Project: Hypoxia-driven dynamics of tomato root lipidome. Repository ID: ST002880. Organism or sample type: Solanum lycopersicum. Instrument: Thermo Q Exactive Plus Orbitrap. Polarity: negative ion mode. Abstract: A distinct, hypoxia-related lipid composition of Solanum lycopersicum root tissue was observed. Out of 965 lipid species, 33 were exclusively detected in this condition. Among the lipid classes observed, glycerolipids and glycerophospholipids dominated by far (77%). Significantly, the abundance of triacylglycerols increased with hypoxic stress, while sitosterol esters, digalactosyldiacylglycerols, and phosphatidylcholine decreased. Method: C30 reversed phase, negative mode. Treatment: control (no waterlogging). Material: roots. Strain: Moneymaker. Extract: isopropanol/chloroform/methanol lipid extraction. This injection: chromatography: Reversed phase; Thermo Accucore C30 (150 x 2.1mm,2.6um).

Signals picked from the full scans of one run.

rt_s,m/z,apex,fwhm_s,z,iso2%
436,116.9677,1.1e5,25,-,-
438,159.9818,6.8e4,38,-,-
438,525.3796,6.5e4,27,-,-
441,508.3409,1.4e5,13,1,-
443,433.3327,6.4e4,10,-,-
443,112.9978,6.1e4,16,-,-
444,115.8783,1.9e5,32,-,-
446,507.2899,3.8e5,18,1,-
446,118.9314,1.6e5,67,-,-
446,667.2733,8.6e4,19,-,-
446,307.9044,8.3e4,59,-,-
447,158.9677,2.0e5,33,-,-
447,627.4116,6.7e4,14,-,-
449,369.1738,1.3e5,10,-,-
449,414.1718,1.2e5,16,1,-
452,377.2734,1.0e5,10,-,-
452,703.5051,9.5e4,6,-,-
454,159.9816,6.1e4,10,-,-
455,132.9718,6.2e4,48,-,-
457,130.9277,5.0e5,65,-,-
457,176.9123,2.0e5,6,-,-
457,159.0405,1.6e5,30,-,-
457,507.3115,1.5e5,14,1,-
457,112.9883,1.4e5,40,-,-
457,112.9800,1.3e5,13,-,-
457,132.9273,6.8e4,32,-,-
458,115.8794,2.2e5,8,-,-
458,403.3067,2.0e5,13,1,-
458,158.9096,1.7e5,44,-,-
458,540.3495,1.5e5,19,-,-
458,603.3629,1.2e5,21,-,-
458,116.9312,1.1e5,51,-,-
458,456.2189,8.1e4,14,-,-
458,457.2257,7.8e4,14,-,-
458,119.9334,6.7e4,64,-,-
460,117.9238,2.9e5,59,-,-
460,163.0325,2.3e5,17,-,-
460,115.9154,1.9e5,29,-,-
460,132.8723,6.9e4,47,-,-
460,100.8993,6.5e4,57,-,-
460,577.2197,5.8e4,16,-,-
462,591.2876,6.0e5,17,1,-
462,547.3431,3.3e5,16,1,-
462,637.2776,3.1e5,19,1,-
463,115.9159,1.5e5,11,-,-
463,193.9308,7.2e4,40,-,-
463,541.3524,5.7e4,21,-,-
465,143.9357,6.8e4,32,-,-
465,341.2698,5.6e4,30,-,-
466,159.9817,7.8e4,10,-,-
466,335.9123,6.8e4,24,-,-
471,487.3001,2.9e5,18,1,-
471,561.3797,1.4e5,10,-,-
471,513.3795,9.7e4,25,-,-
471,533.3052,5.8e4,14,-,-
471,163.9208,5.5e4,18,-,-
473,112.9453,1.6e5,35,-,-
473,642.3467,1.5e5,6,-,-
473,515.2561,1.4e5,8,-,-
473,641.4270,1.3e5,11,1,-
473,112.9881,1.3e5,41,-,-
473,643.3499,1.1e5,5,-,-
473,447.2688,1.1e5,19,1,-
473,482.3639,9.7e4,5,1,-
473,596.3571,6.9e4,6,-,-
473,264.1970,6.7e4,6,-,-
474,158.9676,2.2e5,25,-,-
474,115.9150,2.2e5,27,-,-
474,369.1739,1.3e5,6,-,-
476,525.3158,1.3e5,11,1,-
476,561.2461,7.3e4,19,-,-
476,112.9976,7.0e4,14,-,-
477,128.9273,1.9e5,154,-,-
477,299.7762,8.0e4,13,-,-
479,116.9237,1.3e5,14,-,-
479,159.9817,6.5e4,11,-,-
481,112.9795,9.8e4,8,-,-
481,206.8827,6.9e4,52,-,-
481,691.4001,6.6e4,22,-,-
481,132.9170,6.2e4,14,-,-
482,287.9037,8.5e4,76,-,-
484,112.9805,1.5e5,30,-,-
484,158.9111,1.1e5,17,-,-
485,363.2908,2.1e5,16,1,-
485,112.9801,1.4e5,33,-,-
485,317.2850,1.2e5,16,1,-
487,427.2790,7.1e4,16,-,-
489,100.9245,6.3e5,22,-,-
489,144.9798,9.3e4,25,-,-
489,116.9690,8.8e4,35,-,-
489,144.8670,8.3e4,17,-,-
490,113.0229,2.4e5,25,-,-
490,115.8799,1.6e5,17,-,-
490,112.9463,1.1e5,17,-,-
490,116.8871,8.8e4,13,-,-
490,159.9817,7.3e4,25,-,-
490,158.8921,5.5e4,32,-,-
492,116.9314,1.1e5,43,-,-
492,627.4475,7.1e4,9,1,-
492,260.9162,6.1e4,122,-,-
493,645.3943,1.1e5,21,-,-
495,605.4063,2.4e5,19,1,-
496,655.4428,4.1e5,8,1,-
496,112.9448,1.4e5,13,-,-
496,753.5034,6.5e4,17,-,-
498,547.3430,2.1e5,13,1,14
500,491.3206,3.0e5,9,1,-
500,527.3956,7.0e4,11,-,-
501,115.9149,1.7e5,14,-,-
503,113.0241,7.8e4,13,-,-
503,639.4638,6.9e4,13,-,-
504,144.8668,8.0e4,11,-,-
504,842.5549,7.7e4,24,1,-
504,522.3568,7.5e4,21,-,-
506,112.9457,1.4e5,10,-,-
511,193.9307,7.7e4,22,-,-
512,100.9245,6.2e5,21,-,-
512,513.3797,1.2e5,24,-,-
512,541.3471,8.7e4,16,-,-
512,840.5399,6.5e4,27,1,-
512,485.3430,6.0e4,14,-,-
514,130.9277,4.7e5,28,-,-
515,115.9153,1.8e5,22,-,-
517,641.4635,1.6e5,19,-,-
517,112.9449,1.5e5,35,-,-
517,327.2907,1.2e5,17,-,-
517,100.9288,5.5e4,11,-,-
520,112.9884,1.7e5,65,-,-
520,159.9817,6.9e4,27,-,-
522,113.0230,2.2e5,38,-,-
522,160.8916,1.0e5,67,-,-
523,117.0180,5.2e5,6,-,-
523,131.0338,4.0e5,6,-,-
523,112.9977,1.4e5,6,-,-
523,165.0184,6.0e4,14,-,-
525,257.9082,1.5e5,92,-,-
525,667.4309,6.4e4,14,-,-
527,244.8486,1.9e5,40,-,-
527,501.3162,5.8e4,16,-,-
527,752.4877,5.7e4,19,-,-
528,158.8916,7.9e4,8,-,-
530,115.9227,2.2e5,21,-,-
530,158.9800,1.5e5,33,-,-
530,162.9302,1.4e5,17,-,-
530,244.8230,7.7e4,41,-,-
531,146.9266,3.1e5,171,-,-
531,134.9264,1.6e5,49,-,-
531,144.9165,1.5e5,11,-,-
531,116.9678,1.4e5,55,-,-
531,159.9381,1.1e5,13,-,-
531,164.8945,9.8e4,41,-,-
531,543.1664,9.6e4,13,-,-
531,243.8240,6.7e4,48,-,-
531,240.8250,6.6e4,25,-,-
531,430.1919,5.7e4,13,-,-
533,415.2791,4.9e5,14,1,-
533,333.8560,2.7e5,62,-,-
533,101.9400,2.3e5,141,-,-
533,159.8929,1.5e5,83,-,-
533,381.1952,1.1e5,9,-,-
533,112.9801,1.0e5,9,-,-
533,100.9286,8.0e4,21,-,-
533,319.8612,8.0e4,17,-,-
533,161.9342,6.8e4,19,-,-
533,322.8629,5.6e4,16,-,-
534,134.9206,4.7e5,43,-,-
534,198.8638,4.4e5,54,-,-
534,216.8792,4.0e5,40,-,-
534,224.8799,3.1e5,40,-,-
534,221.8784,3.1e5,38,-,-
534,115.9607,2.7e5,9,-,-
534,162.8925,2.4e5,46,-,-
534,115.8801,2.1e5,17,-,-
534,312.8365,1.9e5,11,1,-
534,115.9405,1.5e5,44,-,-
534,144.9164,1.5e5,21,-,-
534,146.9380,1.3e5,30,-,-
534,314.8618,1.3e5,13,-,-
534,192.8898,1.3e5,41,-,-
534,242.9057,1.2e5,75,-,-
534,318.8600,1.2e5,14,-,-
534,116.8872,1.1e5,17,-,-
534,144.8672,1.1e5,17,-,-
534,575.2622,1.0e5,9,1,-
534,112.9463,8.9e4,19,-,-
534,180.8832,7.2e4,16,-,-
534,199.8639,6.9e4,14,-,-
534,115.9315,6.6e4,19,-,-
534,328.8104,5.8e4,21,-,-
536,220.8771,4.6e5,41,-,-
536,260.8990,3.9e5,51,-,-
536,160.9345,3.3e5,19,-,-
536,101.9227,2.6e5,141,-,-
536,542.1646,2.6e5,13,-,-
536,128.9273,2.6e5,22,-,-
536,160.8916,1.7e5,27,-,-
536,144.9283,1.6e5,160,-,-
536,280.8984,1.6e5,16,-,-
536,116.8858,1.5e5,25,-,-
536,116.9315,1.5e5,30,-,-
536,228.8535,1.5e5,62,-,-
536,186.8873,1.3e5,24,-,-
536,115.9249,1.1e5,46,-,-
536,132.9272,9.8e4,21,-,-
536,426.1927,6.2e4,13,-,-
538,102.9306,3.4e5,46,-,-
538,190.8876,3.1e5,38,-,-
538,643.1789,3.1e5,14,1,13
538,118.9351,3.1e5,43,-,-
538,218.8775,2.8e5,37,-,-
538,527.3954,2.4e5,22,1,-
538,202.8568,2.3e5,43,-,-
538,184.8890,2.1e5,40,-,-
538,283.2644,1.9e5,14,-,-
538,320.8607,1.6e5,14,-,-
538,248.9604,1.2e5,14,-,-
538,119.9334,1.1e5,17,-,-
538,189.8882,1.1e5,43,-,-
538,196.8783,9.5e4,16,-,-
538,317.8611,9.4e4,16,-,-
538,101.9287,8.6e4,22,-,-
538,194.8776,7.1e4,19,-,-
538,294.9505,6.3e4,14,-,-
538,326.8885,5.8e4,13,-,-
538,194.9051,5.6e4,17,-,-
539,160.9174,4.8e5,43,-,-
539,115.9151,2.9e5,30,-,-
539,115.9594,2.8e5,24,1,-
539,158.9676,2.5e5,25,-,-
539,188.8869,2.3e5,38,-,-
539,187.8881,2.2e5,38,-,-
539,160.9901,2.0e5,19,-,-
539,159.0387,1.9e5,24,-,-
539,144.9783,1.4e5,38,-,-
539,329.2700,1.3e5,14,-,-
539,399.1847,9.9e4,11,-,-
539,132.8720,8.2e4,44,-,-
539,306.9064,6.9e4,21,-,-
539,161.9176,6.8e4,36,-,-
539,142.9795,6.5e4,24,-,-
539,127.0025,5.5e4,41,-,-
541,219.8782,5.3e5,37,-,-
541,100.9447,6.7e4,17,-,-
541,115.9321,6.0e4,19,-,-
542,135.8936,4.2e5,25,-,-
542,131.9144,4.1e5,285,-,-
542,170.8324,1.5e5,14,-,-
542,137.8907,1.2e5,24,-,-
542,150.8884,1.1e5,27,-,-
542,168.8353,9.5e4,14,-,-
542,134.8955,8.5e4,16,-,-
542,172.8293,7.7e4,13,-,-
542,193.9308,7.7e4,25,-,-
542,112.9977,7.0e4,22,-,-
542,206.8503,6.8e4,35,-,-
544,132.8990,1.7e5,21,-,-
544,212.8490,1.0e5,25,-,-
544,210.8482,6.1e4,24,-,-
544,234.8197,5.8e4,38,-,-
545,593.4063,2.0e5,16,1,-
545,176.9124,1.3e5,41,-,-
545,144.9162,1.0e5,24,-,-
547,157.9000,1.8e5,135,-,-
549,624.4251,1.4e5,16,1,-
550,100.9245,6.0e5,6,-,-
550,619.4219,5.7e5,17,1,8
550,112.9800,1.1e5,13,-,-
550,183.9336,7.7e4,67,-,-
550,684.4777,7.0e4,13,-,-
550,132.9282,7.0e4,11,-,-
550,209.8493,6.8e4,21,-,-
552,115.9601,2.0e5,21,-,-
552,683.4744,9.7e4,22,-,-
553,160.8916,1.6e5,51,-,-
553,112.9883,1.2e5,22,-,-
553,158.8922,8.2e4,24,-,-
553,112.0027,7.1e4,41,-,-
555,334.8548,2.9e5,54,-,-
555,335.8561,2.1e5,56,-,-
555,837.4833,1.9e5,8,1,24
555,305.8969,6.8e4,21,-,-
555,389.3425,6.4e4,16,-,-
557,336.8558,3.8e5,62,-,-
557,330.8571,2.4e5,62,1,71
557,338.8578,1.7e5,46,-,-
557,116.9314,1.1e5,54,-,-
557,332.8268,7.6e4,35,-,-
557,196.8538,5.6e4,21,-,-
557,115.9264,5.5e4,51,-,-
558,853.4877,2.4e5,8,1,-
558,535.3215,1.9e5,16,-,-
558,274.8959,1.7e5,71,-,-
558,116.9238,1.5e5,14,-,-
558,246.8237,9.1e4,56,-,-
558,214.9088,8.5e4,56,-,-
558,695.3043,7.6e4,16,-,-
558,119.9334,6.4e4,61,-,-
560,213.9102,3.3e5,151,-,-
560,210.9159,1.6e5,149,-,-
560,419.2741,6.4e4,14,-,-
561,417.8760,2.6e5,32,-,-
561,715.4518,2.4e5,10,1,-
561,829.4293,2.2e5,13,1,21
561,301.9041,1.3e5,24,-,-
561,161.9126,6.4e4,48,-,-
563,213.9184,6.3e4,41,-,-
565,536.3723,6.2e5,16,1,-
565,736.4927,5.3e5,10,1,12
565,293.8699,6.4e4,24,-,-
566,789.4799,2.3e5,14,1,-
566,818.5555,6.1e4,19,1,-
568,100.9245,5.8e5,8,-,-
568,113.0231,2.2e5,30,-,-
568,150.0009,1.8e5,159,-,-
568,228.9055,1.1e5,111,-,-
568,337.8565,5.7e4,56,-,-
568,155.0340,5.7e4,26,-,-
569,418.8765,1.1e5,29,1,-
571,842.5550,6.4e4,14,-,-
574,697.4901,1.3e5,14,1,-
574,139.0025,8.1e4,73,-,-
577,100.9245,5.7e5,10,-,-
577,144.9797,9.4e4,32,-,-
577,144.9164,8.8e4,16,-,-
577,159.9818,6.7e4,38,-,-
579,607.4220,1.6e5,10,1,-
579,112.9801,1.4e5,24,-,-
579,158.8922,7.2e4,17,-,-
580,515.3314,3.3e5,11,1,-
580,116.8867,9.7e4,19,-,-
580,730.5033,8.4e4,11,-,-
580,561.3370,6.1e4,13,-,-
582,112.9882,1.5e5,59,-,-
582,113.0240,1.5e5,10,-,-
582,159.0409,1.2e5,41,-,-
582,116.9687,9.3e4,37,-,-
582,111.0074,5.7e4,41,-,-
584,765.4718,1.2e5,10,1,-
584,296.0323,6.4e4,11,-,-
585,762.4720,2.0e5,16,1,-
587,115.8782,1.7e5,6,-,-
587,112.9446,1.4e5,6,-,-
587,796.5137,1.3e5,16,1,-
587,193.9309,7.3e4,30,-,-
588,589.2776,2.5e5,13,1,-
590,475.3001,4.8e5,13,1,-
590,619.4218,3.2e5,14,1,-
590,543.2875,2.6e5,13,1,-
590,115.9152,1.8e5,38,-,-
590,112.9810,1.5e5,10,-,-
590,437.3425,1.4e5,14,1,-
590,776.4879,1.1e5,8,-,-
590,673.4256,1.0e5,16,1,-
590,728.4875,7.0e4,11,-,-
590,132.9170,5.9e4,17,-,-
592,683.4744,2.1e5,16,1,-
592,112.9454,1.7e5,40,-,-
592,407.1689,9.6e4,18,-,-
592,144.8660,9.4e4,45,-,-
592,833.4088,6.0e4,16,1,-
592,629.1265,5.6e4,19,-,-
592,132.8726,5.6e4,41,-,-
592,543.3630,5.5e4,18,-,-
593,148.9177,2.2e5,183,-,-
593,115.8791,1.9e5,38,-,-
593,158.9098,1.4e5,37,-,-
593,116.8860,1.0e5,38,-,-
593,455.3105,7.6e4,10,-,-
595,829.4884,6.2e4,11,-,-
596,112.9803,1.6e5,49,-,-
598,116.9238,1.2e5,47,-,-
598,159.9817,7.1e4,16,-,-
600,113.9876,5.5e5,21,-,-
600,115.9154,2.0e5,32,-,-
600,101.9227,1.8e5,43,-,-
600,158.9677,1.7e5,97,-,-
600,144.9163,1.0e5,10,-,-
600,167.9740,9.2e4,26,-,-
600,149.0233,6.6e4,14,-,-
601,479.3104,2.9e5,11,1,-
601,543.3847,1.4e5,13,1,-
601,476.1759,9.4e4,14,-,-
603,112.9886,1.5e5,33,-,-
603,593.3788,1.3e5,11,1,-
603,633.4372,1.1e5,10,1,-
603,112.9977,7.6e4,55,-,-
606,113.0236,2.3e5,14,-,-
608,146.9223,3.5e5,67,-,-
608,638.4408,5.8e4,13,-,-
611,569.3786,2.3e5,16,1,-
611,597.1888,7.7e4,24,-,-
611,669.4953,6.4e4,14,1,-
612,839.4988,1.8e5,8,1,-
615,697.4901,3.2e5,14,1,-
615,529.3472,2.2e5,16,1,-
615,817.4876,1.6e5,9,1,-
615,671.4257,6.2e4,17,1,-
617,113.9876,5.1e5,13,-,-
617,193.9308,5.6e4,9,-,-
618,100.9245,4.8e5,12,-,-
